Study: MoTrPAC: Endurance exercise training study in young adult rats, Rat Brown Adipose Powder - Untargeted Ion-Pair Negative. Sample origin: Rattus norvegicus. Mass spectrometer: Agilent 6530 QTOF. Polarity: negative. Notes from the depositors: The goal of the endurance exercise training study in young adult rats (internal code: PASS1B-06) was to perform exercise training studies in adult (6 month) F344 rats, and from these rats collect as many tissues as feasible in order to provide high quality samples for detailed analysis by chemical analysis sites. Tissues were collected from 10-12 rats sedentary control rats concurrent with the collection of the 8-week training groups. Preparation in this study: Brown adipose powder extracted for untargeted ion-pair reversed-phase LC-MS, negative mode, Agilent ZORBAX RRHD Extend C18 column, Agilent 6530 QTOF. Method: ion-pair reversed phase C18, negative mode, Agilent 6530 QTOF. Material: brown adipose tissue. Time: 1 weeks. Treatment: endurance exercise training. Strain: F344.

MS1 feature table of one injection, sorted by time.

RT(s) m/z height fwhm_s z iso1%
66 1187.918 6.2e3 4 - -
66 1146.922 6.0e3 7 2 72
66 1048.939 5.9e3 6 - -
66 452.934 5.9e3 5 - -
66 1104.850 5.8e3 5 - -
66 1179.932 5.8e3 8 - -
66 1007.932 5.6e3 4 - -
66 1065.909 5.5e3 4 - -
66 1105.919 5.5e3 4 - -
66 991.951 5.4e3 9 - -
66 1195.913 5.4e3 4 - -
66 354.954 5.3e3 6 - -
66 550.914 4.9e3 4 - -
66 1114.895 4.6e3 7 - -
66 912.886 4.5e3 5 - -
66 967.931 4.4e3 4 - -
66 744.877 4.4e3 4 - -
66 966.932 4.4e3 7 - -
66 1174.877 4.4e3 4 - -
66 1172.446 4.2e3 6 1 87
66 950.955 4.2e3 5 1 70
66 1091.442 4.2e3 5 - -
66 1064.914 4.0e3 7 - -
66 1015.921 4.0e3 4 - -
66 1139.432 4.0e3 5 - -
66 1092.876 3.9e3 4 - -
66 1180.437 3.7e3 5 2 222
66 1123.452 3.5e3 7 - -
66 1090.441 3.4e3 5 - -
66 587.079 3.1e3 5 - -
66 881.014 3.1e3 7 - -
66 489.097 3.0e3 4 - -
66 1041.452 3.0e3 6 - -
66 992.461 2.9e3 6 - -
66 934.903 2.9e3 6 - -
66 1033.459 2.8e3 7 2 159
66 947.044 2.7e3 5 - -
67 700.952 9.5e3 8 - -
67 1089.938 8.2e3 8 - -
67 1016.916 7.0e3 6 - -
67 503.994 4.7e3 7 - -
67 227.108 4.6e3 8 - -
67 783.033 3.7e3 7 - -
67 685.058 3.7e3 6 - -
67 865.041 3.7e3 6 - -
67 1164.454 3.4e3 7 - -
67 963.018 3.1e3 5 - -
67 603.052 3.0e3 6 - -
67 1032.888 2.8e3 5 - -
69 1148.962 9.8e3 4 - -
69 1189.967 9.5e3 6 - -
69 1164.948 8.9e3 8 - -
69 552.049 7.8e3 4 - -
71 116.929 5.2e3 4 - -
73 161.046 2.3e3 11 - -
74 345.143 7.9e3 3 - -
74 471.152 7.0e3 3 - -
74 127.052 4.8e3 4 - -
74 268.104 4.2e3 4 - -
74 669.230 3.9e3 4 - -
74 150.079 3.8e3 4 - -
75 1162.215 9.5e3 3 - -
75 750.199 8.8e3 3 - -
75 846.194 7.9e3 4 1 26
75 918.262 7.8e3 6 - -
75 1169.286 7.1e3 3 - -
75 1000.229 7.1e3 4 - -
75 875.215 5.9e3 4 - -
75 1132.311 3.8e3 4 - -
75 973.210 2.5e3 4 - -
75 903.149 2.2e3 4 - -
76 878.094 9.1e3 3 - -
76 971.211 7.9e3 4 - -
76 1125.243 6.2e3 4 - -
76 841.120 6.1e3 3 - -
76 339.064 5.6e3 7 - -
76 1125.628 4.3e3 4 - -
76 1187.639 4.2e3 4 - -
76 503.047 3.8e3 4 - -
76 716.104 3.1e3 4 - -
76 81.955 2.8e3 6 - -
77 866.160 1.0e4 4 1 32
77 616.130 9.6e3 4 1 23
77 741.145 9.6e3 4 1 36
77 111.948 9.0e3 7 - -
77 1123.262 4.8e3 4 - -
77 1193.694 4.4e3 3 - -
77 998.244 3.5e3 4 - -
77 521.033 3.3e3 5 - -
78 720.162 6.7e3 4 - -
78 845.176 6.2e3 4 - -
78 304.071 5.2e3 7 - -
78 89.025 2.8e3 10 - -
78 666.211 2.2e3 5 - -
79 768.262 9.5e3 4 - -
79 466.125 8.4e3 5 1 23
79 643.250 8.4e3 4 1 26
79 286.061 8.1e3 5 - -
79 898.315 7.5e3 3 - -
79 767.245 6.5e3 3 - -
79 1142.288 6.0e3 3 - -
79 487.149 4.8e3 3 - -
79 278.982 2.8e3 6 - -
79 652.104 2.5e3 4 - -
80 426.131 7.9e3 4 - -
80 118.052 7.0e3 9 - -
80 291.046 6.1e3 4 - -
80 714.279 5.0e3 3 - -
80 839.292 4.9e3 3 - -
80 1045.008 4.1e3 5 - -
80 833.241 4.1e3 4 - -
80 298.115 2.9e3 8 - -
80 174.089 2.5e3 5 - -
80 131.083 2.4e3 6 - -
80 965.316 2.3e3 5 - -
80 628.178 2.1e3 5 - -
81 327.125 8.9e3 4 - -
81 277.060 4.4e3 5 - -
81 370.147 2.2e3 5 - -
82 411.097 7.2e3 3 - -
82 114.057 5.1e3 4 - -
83 98.007 6.2e3 4 - -
83 169.008 3.0e3 4 - -
83 139.985 2.1e3 6 - -
84 173.094 9.2e3 4 - -
84 552.168 6.4e3 4 - -
84 307.075 3.5e3 6 - -
85 168.044 1.0e4 14 - -
85 281.032 7.8e3 5 - -
85 99.010 6.2e3 10 - -
85 214.182 4.7e3 8 - -
85 383.098 4.5e3 5 - -
85 647.166 3.3e3 4 - -
85 103.041 3.0e3 5 - -
85 474.142 2.7e3 4 - -
85 304.156 2.7e3 4 - -
85 347.109 2.6e3 4 - -
85 425.145 2.6e3 8 - -
85 506.144 2.6e3 14 - -
85 689.210 2.2e3 6 - -
85 448.093 2.1e3 8 - -
85 280.142 2.1e3 5 - -
86 314.028 7.9e3 14 - -
86 299.138 7.9e3 7 - -
86 255.133 7.8e3 8 - -
86 112.988 7.3e3 8 - -
86 464.098 7.3e3 4 - -
86 121.089 6.3e3 8 - -
86 129.020 5.5e3 11 - -
86 359.158 5.2e3 4 - -
86 331.119 5.0e3 7 - -
86 142.999 4.9e3 13 - -
86 349.092 4.4e3 7 - -
86 605.116 4.0e3 5 - -
86 111.010 3.9e3 5 - -
86 346.059 3.6e3 8 - -
86 211.003 3.4e3 6 - -
86 406.150 3.1e3 5 - -
86 287.008 2.8e3 21 - -
86 486.079 2.8e3 15 - -
86 669.143 2.8e3 14 - -
86 788.183 2.7e3 4 - -
86 611.144 2.7e3 10 - -
86 57.036 2.4e3 7 - -
86 145.014 2.4e3 11 - -
86 332.039 2.4e3 16 - -
86 352.021 2.3e3 4 - -
86 312.077 2.0e3 9 - -
87 279.074 8.5e3 9 1 26
87 198.076 7.2e3 10 - -
87 296.135 5.1e3 8 - -
87 355.060 4.1e3 8 - -
87 356.068 3.7e3 11 - -
87 413.123 3.1e3 7 - -
87 343.163 2.8e3 5 - -
87 361.078 2.7e3 10 - -
87 260.149 2.5e3 7 - -
87 418.137 2.4e3 9 - -
87 412.116 2.4e3 7 - -
87 191.020 2.1e3 10 - -
87 313.011 2.1e3 12 - -
88 226.083 4.6e3 6 - -
88 292.034 4.2e3 10 - -
88 232.013 2.5e3 11 - -
89 274.061 7.9e3 10 - -
89 374.036 3.6e3 8 - -
89 456.040 2.8e3 11 - -
89 431.094 2.3e3 8 - -
89 205.036 2.2e3 13 - -
90 438.073 2.4e3 11 - -
91 356.065 5.3e3 10 - -
93 377.042 2.6e3 12 - -
95 222.015 6.8e3 13 - -
95 810.163 2.9e3 8 - -
96 605.117 4.1e3 7 - -
96 649.080 2.2e3 16 - -
96 790.099 2.1e3 16 - -
97 627.098 3.7e3 11 - -
97 466.013 3.1e3 9 - -
97 768.116 3.1e3 7 - -
